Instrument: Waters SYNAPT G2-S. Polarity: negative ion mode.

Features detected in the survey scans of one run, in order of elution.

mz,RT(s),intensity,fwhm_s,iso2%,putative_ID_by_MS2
160.061,66,3.5e3,20,-,
292.958,66,3.4e3,20,-,
222.992,71,1.2e5,13,-,
189.040,71,4.8e4,17,-,
240.051,71,1.9e4,17,-,
342.044,71,1.5e4,17,-,
224.989,71,5.3e3,20,-,
249.007,71,2.9e3,17,-,
110.025,71,2.9e3,15,-,
323.018,71,2.5e3,29,-,
147.030,75,1.4e4,12,-,
204.981,75,1.3e4,17,-,
418.109,75,1.1e4,12,-,
317.050,75,7.3e3,24,-,
257.078,75,6.8e3,12,-,
157.014,75,2.3e3,25,-,
197.068,80,6.1e4,17,-,
192.981,80,2.6e4,17,-,C5H5O6S-
183.052,80,6.3e3,12,-,
154.062,80,4.0e3,20,-,
140.047,80,2.8e3,20,-,
127.051,80,2.8e3,20,-,
440.091,80,2.2e3,17,-,
205.035,83,8.2e3,25,-,
289.056,83,6.9e3,17,-,
218.067,83,3.3e3,24,-,
323.038,83,3.1e3,17,-,
181.036,88,1.5e5,20,-,
324.071,88,1.2e5,12,-,
232.028,88,3.4e4,15,-,C8H10NO5S-
188.002,88,2.4e4,15,-,C6H6NO4S-
161.045,88,9.5e3,20,-,
329.048,88,9.1e3,17,-,
188.986,88,5.6e3,15,-,
133.050,88,3.0e3,20,-,
202.017,91,1.9e4,20,-,
147.066,91,6.8e3,17,-,
250.038,91,3.5e3,20,-,
163.061,91,2.3e3,17,-,
204.981,95,1.2e5,12,-,
319.066,95,1.2e5,12,-,
138.056,95,3.2e4,24,-,
125.024,95,1.1e4,12,-,
341.048,95,9.7e3,17,-,
144.066,95,4.7e3,20,-,
439.016,95,3.9e3,17,-,
184.061,95,2.6e3,32,-,
135.031,95,2.5e3,24,-,
213.087,95,2.4e3,12,-,
103.040,95,2.3e3,17,-,
383.118,100,1.3e5,17,-,
205.035,100,8.1e3,25,-,
405.100,100,7.7e3,17,-,
143.035,100,4.0e3,17,-,
240.050,100,2.3e3,12,-,
181.037,103,7.7e5,17,-,
218.996,103,9.2e4,20,-,
129.019,103,6.9e3,17,-,
217.071,103,3.2e3,25,-,
203.997,103,3.1e3,20,-,
165.042,108,1.3e6,13,-,
154.050,108,8.6e3,12,-,
315.071,108,5.7e3,21,-,
300.070,108,5.4e3,33,-,
301.056,112,1.0e5,17,-,
355.088,112,5.6e4,17,55,
343.066,112,3.0e4,24,-,
245.114,112,8.2e3,21,-,
173.082,112,8.2e3,46,-,
445.097,112,6.6e3,17,-,
375.092,112,5.2e3,20,-,
387.091,112,4.3e3,33,-,
128.035,112,4.1e3,26,-,
162.023,112,4.0e3,29,-,
164.034,112,3.7e3,24,-,
293.033,112,2.7e3,24,-,
187.061,112,2.3e3,29,-,
293.087,112,2.3e3,25,-,
195.052,117,5.2e5,16,-,
206.996,117,3.4e5,16,-,
278.069,117,1.7e5,12,-,
227.997,117,1.6e5,16,-,C8H6NO5S-
529.117,117,2.7e4,12,-,
137.024,117,2.3e4,17,-,
232.976,117,1.8e4,12,-,
148.040,117,1.7e4,16,-,
131.035,117,1.0e4,21,-,
277.001,117,6.9e3,16,-,
153.019,117,5.9e3,12,-,
249.007,117,5.1e3,21,-,
389.107,117,5.1e3,21,-,
401.107,117,4.9e3,26,-,
189.076,117,4.4e3,21,-,
333.081,117,3.0e3,17,-,
372.095,117,2.8e3,12,-,
231.087,117,2.4e3,29,-,
431.117,117,2.3e3,29,-,
373.076,117,2.2e3,21,-,
391.123,117,2.2e3,38,-,
246.991,120,6.7e4,17,-,
233.012,120,3.4e4,12,-,
286.038,120,2.0e4,29,-,
167.034,120,1.8e4,26,-,
367.065,120,1.5e4,21,-,
162.056,120,1.3e4,17,-,
160.040,120,1.2e4,24,-,
379.160,120,1.2e4,33,-,
343.102,120,1.1e4,26,-,
427.123,120,1.1e4,24,-,
429.102,120,9.9e3,21,-,
193.035,120,9.6e3,17,-,
145.062,120,8.0e3,24,-,
258.007,120,7.5e3,34,-,
417.175,120,5.7e3,29,-,
495.111,120,5.1e3,16,-,
387.129,120,4.9e3,21,-,
313.092,120,4.9e3,12,-,
399.092,120,4.8e3,29,-,
147.032,120,4.6e3,12,-,
272.023,120,4.5e3,12,-,
246.007,120,4.5e3,24,-,
292.085,120,3.6e3,21,-,
277.038,120,3.5e3,17,-,
210.077,120,3.2e3,41,-,
417.102,120,3.1e3,21,-,
153.056,120,3.1e3,46,-,
405.102,120,2.8e3,16,-,
403.122,120,2.7e3,29,-,
415.086,120,2.6e3,24,-,
443.117,120,2.5e3,38,-,
433.131,120,2.2e3,50,-,
345.117,120,2.2e3,24,-,
204.981,124,3.1e5,12,-,
194.046,124,2.8e5,21,-,
150.056,124,9.6e4,16,-,
182.047,124,4.7e4,29,-,
375.128,124,4.6e4,16,-,
230.012,124,4.2e4,21,-,
125.024,124,3.5e4,12,-,
413.107,124,2.8e4,16,-,
285.145,124,2.5e4,21,-,
230.996,124,2.4e4,26,-,
329.086,124,1.1e4,33,-,
327.071,124,9.9e3,24,-,
267.097,124,8.4e3,29,-,
353.087,124,6.4e3,26,-,
415.123,124,4.6e3,41,-,
393.136,124,4.4e3,34,-,
259.082,124,4.1e3,17,-,
419.190,124,3.8e3,17,-,
412.125,124,3.6e3,21,-,
145.050,124,2.6e3,29,-,
441.095,124,2.3e3,29,-,
188.986,129,2.0e6,21,-,
371.098,129,1.3e5,17,-,
543.133,129,2.1e4,26,-,
317.033,129,1.9e4,17,-,
393.079,129,1.7e4,17,-,
211.061,129,1.2e4,17,-,
303.017,129,1.2e4,17,-,
151.040,129,8.8e3,21,-,
341.086,129,8.7e3,29,-,
305.033,129,7.8e3,21,-,
347.098,129,7.0e3,12,-,
223.061,129,6.9e3,21,-,
217.017,129,5.8e3,17,-,
137.061,129,5.6e3,17,-,
149.061,129,3.6e3,29,-,
339.071,129,3.4e3,17,-,
465.102,129,3.1e3,26,-,
453.103,129,2.9e3,26,-,
417.139,129,2.2e3,45,-,
426.141,129,2.2e3,34,-,
261.007,132,5.3e5,17,4,
273.007,132,2.8e5,17,-,
193.050,132,7.3e4,12,-,
367.103,132,5.6e4,12,-,
181.050,132,3.0e4,17,-,
163.040,132,2.2e4,21,-,
247.028,132,1.9e4,17,-,
363.165,132,1.5e4,22,-,
134.037,132,9.3e3,17,-,
277.002,132,7.6e3,22,-,
179.034,132,7.3e3,38,-,
421.166,132,6.6e3,12,-,
317.087,132,5.0e3,13,-,
333.027,132,5.0e3,24,-,
119.052,132,4.9e3,12,-,
289.002,132,4.5e3,22,-,
135.045,132,4.5e3,33,-,
333.118,132,4.0e3,21,-,
209.045,132,3.3e3,34,-,
341.033,132,3.0e3,33,-,
239.056,132,2.9e3,24,-,
299.022,132,2.8e3,29,-,
419.154,132,2.6e3,50,-,
369.082,137,6.4e4,17,-,
361.149,137,5.5e4,17,-,
359.097,137,1.1e4,12,-,
399.128,137,1.0e4,17,-,
